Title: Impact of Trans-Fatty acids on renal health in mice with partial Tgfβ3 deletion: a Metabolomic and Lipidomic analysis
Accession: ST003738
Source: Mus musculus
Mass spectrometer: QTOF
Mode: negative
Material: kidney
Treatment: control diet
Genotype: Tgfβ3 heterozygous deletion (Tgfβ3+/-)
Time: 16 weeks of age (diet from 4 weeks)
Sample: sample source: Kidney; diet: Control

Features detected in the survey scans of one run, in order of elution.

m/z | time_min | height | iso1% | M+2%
1015.518 | 15.06 | 1.3e3 | - | -
974.557 | 15.06 | 1.2e3 | - | -
68.996 | 15.06 | 9.2e2 | - | -
889.555 | 15.08 | 2.4e3 | - | -
950.507 | 15.08 | 1.5e3 | 75 | -
816.615 | 15.08 | 1.3e3 | - | -
890.545 | 15.08 | 1.0e3 | - | -
923.629 | 15.10 | 2.8e3 | 47 | -
934.527 | 15.10 | 1.6e3 | - | -
725.458 | 15.10 | 1.5e3 | 42 | -
1018.496 | 15.10 | 1.1e3 | 58 | -
1008.535 | 15.11 | 1.5e3 | - | -
956.525 | 15.11 | 1.2e3 | - | -
1053.463 | 15.11 | 1.1e3 | 62 | -
907.576 | 15.11 | 1.1e3 | - | -
1089.507 | 15.11 | 9.4e2 | - | -
1030.473 | 15.11 | 9.0e2 | - | -
988.538 | 15.11 | 8.9e2 | - | -
981.522 | 15.13 | 1.9e3 | - | -
132.868 | 15.13 | 1.1e3 | - | -
808.584 | 15.13 | 1.1e3 | - | -
494.969 | 15.13 | 9.3e2 | - | -
376.928 | 15.13 | 9.3e2 | - | -
1010.539 | 15.13 | 9.1e2 | - | -
751.458 | 15.15 | 1.9e3 | 48 | -
801.611 | 15.16 | 2.6e3 | - | -
857.545 | 15.16 | 1.0e3 | - | -
976.131 | 15.18 | 3.4e3 | - | -
870.498 | 15.18 | 1.2e3 | - | -
984.463 | 15.18 | 1.2e3 | - | -
780.412 | 15.18 | 9.9e2 | - | -
986.531 | 15.18 | 9.0e2 | - | -
935.524 | 15.18 | 8.9e2 | - | -
917.451 | 15.20 | 2.8e3 | - | -
835.570 | 15.20 | 1.6e3 | - | -
219.968 | 15.20 | 1.5e3 | - | -
198.966 | 15.20 | 8.9e2 | - | -
858.511 | 15.21 | 1.9e3 | - | -
986.453 | 15.21 | 1.6e3 | - | -
903.486 | 15.21 | 1.3e3 | 63 | -
977.508 | 15.21 | 1.3e3 | 58 | -
770.382 | 15.21 | 1.2e3 | - | -
692.478 | 15.21 | 8.8e2 | - | -
918.456 | 15.23 | 3.3e3 | 44 | 43
977.132 | 15.23 | 2.6e3 | - | -
225.007 | 15.23 | 1.3e3 | - | -
1004.687 | 15.23 | 1.3e3 | 49 | -
872.455 | 15.23 | 1.2e3 | 64 | -
1053.452 | 15.23 | 9.3e2 | - | -
165.938 | 15.25 | 1.4e3 | - | -
970.480 | 15.25 | 1.1e3 | - | -
830.497 | 15.25 | 1.0e3 | 65 | -
533.021 | 15.25 | 9.4e2 | - | -
352.857 | 15.25 | 9.0e2 | - | -
976.494 | 15.26 | 2.0e3 | - | -
1140.761 | 15.26 | 1.9e3 | 71 | -
902.491 | 15.26 | 1.6e3 | - | -
123.004 | 15.26 | 9.9e2 | - | -
821.560 | 15.26 | 9.7e2 | - | -
152.978 | 15.26 | 9.4e2 | - | -
923.623 | 15.28 | 1.1e3 | - | -
709.466 | 15.30 | 1.3e3 | - | -
607.039 | 15.30 | 9.9e2 | - | -
948.555 | 15.30 | 9.3e2 | - | -
148.900 | 15.31 | 1.2e3 | - | -
1027.048 | 15.31 | 1.1e3 | 157 | -
459.003 | 15.31 | 1.0e3 | - | -
339.988 | 15.31 | 9.7e2 | - | -
948.158 | 15.31 | 8.9e2 | - | -
1004.044 | 15.33 | 2.9e3 | 109 | -
978.130 | 15.33 | 2.5e3 | - | -
929.566 | 15.33 | 1.2e3 | - | -
248.966 | 15.33 | 1.1e3 | - | -
894.461 | 15.35 | 1.8e3 | - | -
355.029 | 15.35 | 1.5e3 | - | -
967.103 | 15.35 | 1.1e3 | - | -
977.489 | 15.35 | 1.0e3 | - | -
980.127 | 15.35 | 9.1e2 | - | -
884.504 | 15.36 | 2.6e3 | - | -
221.948 | 15.36 | 2.0e3 | - | -
968.102 | 15.36 | 1.1e3 | - | -
821.637 | 15.36 | 1.1e3 | - | -
928.566 | 15.38 | 1.6e3 | - | -
893.453 | 15.38 | 1.4e3 | - | -
762.527 | 15.38 | 1.3e3 | - | -
815.589 | 15.38 | 1.2e3 | - | -
293.987 | 15.38 | 1.0e3 | - | -
126.881 | 15.38 | 9.9e2 | - | -
842.588 | 15.38 | 9.0e2 | - | -
130.944 | 15.38 | 9.0e2 | - | -
370.003 | 15.38 | 8.7e2 | - | -
866.591 | 15.40 | 9.7e2 | - | -
252.996 | 15.40 | 8.8e2 | - | -
984.697 | 15.41 | 1.4e3 | - | -
988.484 | 15.41 | 1.3e3 | - | -
819.620 | 15.41 | 1.2e3 | - | -
1030.703 | 15.43 | 3.8e3 | 70 | 24
1004.455 | 15.43 | 1.7e3 | 53 | 42
952.501 | 15.43 | 1.5e3 | - | -
827.624 | 15.43 | 1.2e3 | - | -
998.559 | 15.43 | 1.1e3 | 74 | -
946.498 | 15.43 | 8.9e2 | - | -
935.462 | 15.45 | 3.5e3 | - | -
674.512 | 15.45 | 2.9e3 | 43 | -
994.500 | 15.45 | 2.0e3 | 73 | -
920.496 | 15.45 | 2.0e3 | 89 | 34
1003.451 | 15.45 | 1.5e3 | - | -
299.937 | 15.45 | 1.0e3 | - | -
161.894 | 15.45 | 9.5e2 | - | -
956.966 | 15.45 | 9.0e2 | - | -
297.047 | 15.46 | 2.2e3 | - | -
924.509 | 15.46 | 1.7e3 | - | -
890.468 | 15.46 | 1.3e3 | 52 | -
985.702 | 15.46 | 9.4e2 | - | -
930.580 | 15.48 | 3.1e3 | 52 | -
762.545 | 15.48 | 1.3e3 | - | -
981.941 | 15.48 | 9.2e2 | - | -
327.233 | 15.48 | 9.1e2 | - | -
856.513 | 15.50 | 2.8e3 | 63 | -
818.565 | 15.50 | 1.1e3 | - | -
872.495 | 15.50 | 1.0e3 | - | -
934.459 | 15.50 | 9.7e2 | - | -
1014.057 | 15.51 | 1.6e3 | 193 | -
887.467 | 15.51 | 1.5e3 | - | -
1037.060 | 15.51 | 9.7e2 | 121 | -
888.468 | 15.53 | 1.6e3 | 48 | -
910.549 | 15.53 | 1.1e3 | - | -
226.026 | 15.53 | 9.6e2 | - | -
971.505 | 15.55 | 2.0e3 | - | -
928.516 | 15.55 | 1.8e3 | - | -
876.513 | 15.55 | 1.5e3 | - | -
915.538 | 15.55 | 1.2e3 | - | -
1026.456 | 15.55 | 1.1e3 | - | -
874.514 | 15.55 | 1.1e3 | - | -
930.510 | 15.55 | 9.8e2 | - | -
964.483 | 15.56 | 2.9e3 | 56 | -
880.520 | 15.56 | 1.9e3 | - | -
982.458 | 15.56 | 1.4e3 | 61 | -
868.470 | 15.56 | 1.1e3 | - | -
1049.446 | 15.56 | 1.0e3 | - | -
864.512 | 15.58 | 3.3e3 | 46 | -
953.472 | 15.58 | 2.8e3 | 71 | -
851.516 | 15.58 | 2.5e3 | 49 | -
283.264 | 15.58 | 1.5e3 | - | -
948.506 | 15.58 | 1.3e3 | 77 | -
1534.086 | 15.58 | 1.2e3 | 97 | 51
886.491 | 15.58 | 1.2e3 | - | -
943.487 | 15.60 | 1.7e3 | 72 | -
919.483 | 15.60 | 9.4e2 | - | -
981.459 | 15.61 | 1.9e3 | - | -
1025.453 | 15.61 | 1.4e3 | - | -
881.522 | 15.61 | 1.3e3 | - | -
920.479 | 15.61 | 1.2e3 | - | -
925.508 | 15.61 | 1.1e3 | - | -
914.470 | 15.63 | 3.3e3 | 47 | 73
303.233 | 15.63 | 2.8e3 | 24 | -
824.497 | 15.63 | 1.6e3 | 65 | -
929.511 | 15.63 | 1.6e3 | - | -
979.449 | 15.65 | 3.4e3 | - | -
903.439 | 15.65 | 9.3e2 | 64 | -
97.932 | 15.65 | 8.9e2 | - | -
988.692 | 15.66 | 2.3e3 | 70 | 27
942.941 | 15.66 | 9.0e2 | - | -
931.943 | 15.66 | 8.8e2 | - | -
426.968 | 15.68 | 1.9e3 | - | -
1032.474 | 15.68 | 1.2e3 | 62 | -
473.284 | 15.70 | 2.1e3 | - | -
831.950 | 15.70 | 1.4e3 | - | -
902.439 | 15.70 | 1.1e3 | - | -
914.534 | 15.71 | 2.1e3 | - | -
1048.441 | 15.71 | 1.6e3 | - | -
798.539 | 15.71 | 1.4e3 | 51 | -
889.568 | 15.73 | 3.2e3 | - | -
909.456 | 15.73 | 1.4e3 | - | -
970.500 | 15.75 | 3.8e3 | - | -
902.598 | 15.75 | 1.7e3 | 60 | -
1002.522 | 15.75 | 8.8e2 | - | -
980.937 | 15.76 | 3.5e3 | - | -
751.475 | 15.76 | 1.3e3 | - | -
771.566 | 15.76 | 9.9e2 | - | -
904.552 | 15.78 | 2.4e3 | - | -
269.131 | 15.78 | 1.8e3 | - | -
762.566 | 15.78 | 1.6e3 | - | -
955.547 | 15.78 | 1.2e3 | - | -
890.565 | 15.78 | 9.9e2 | - | -
960.543 | 15.78 | 9.7e2 | - | -
299.027 | 15.80 | 2.2e3 | - | -
968.565 | 15.80 | 1.1e3 | - | -
941.476 | 15.80 | 9.4e2 | - | -
761.575 | 15.81 | 2.2e3 | - | -
820.567 | 15.81 | 1.2e3 | - | -
1038.486 | 15.81 | 1.1e3 | - | -
992.570 | 15.81 | 1.1e3 | - | -
955.455 | 15.83 | 2.3e3 | - | -
845.564 | 15.83 | 1.2e3 | - | -
966.563 | 15.85 | 2.4e3 | - | -
910.455 | 15.85 | 2.0e3 | - | -
492.970 | 15.85 | 9.9e2 | - | -
991.568 | 15.86 | 2.2e3 | - | -
984.545 | 15.86 | 1.3e3 | - | -
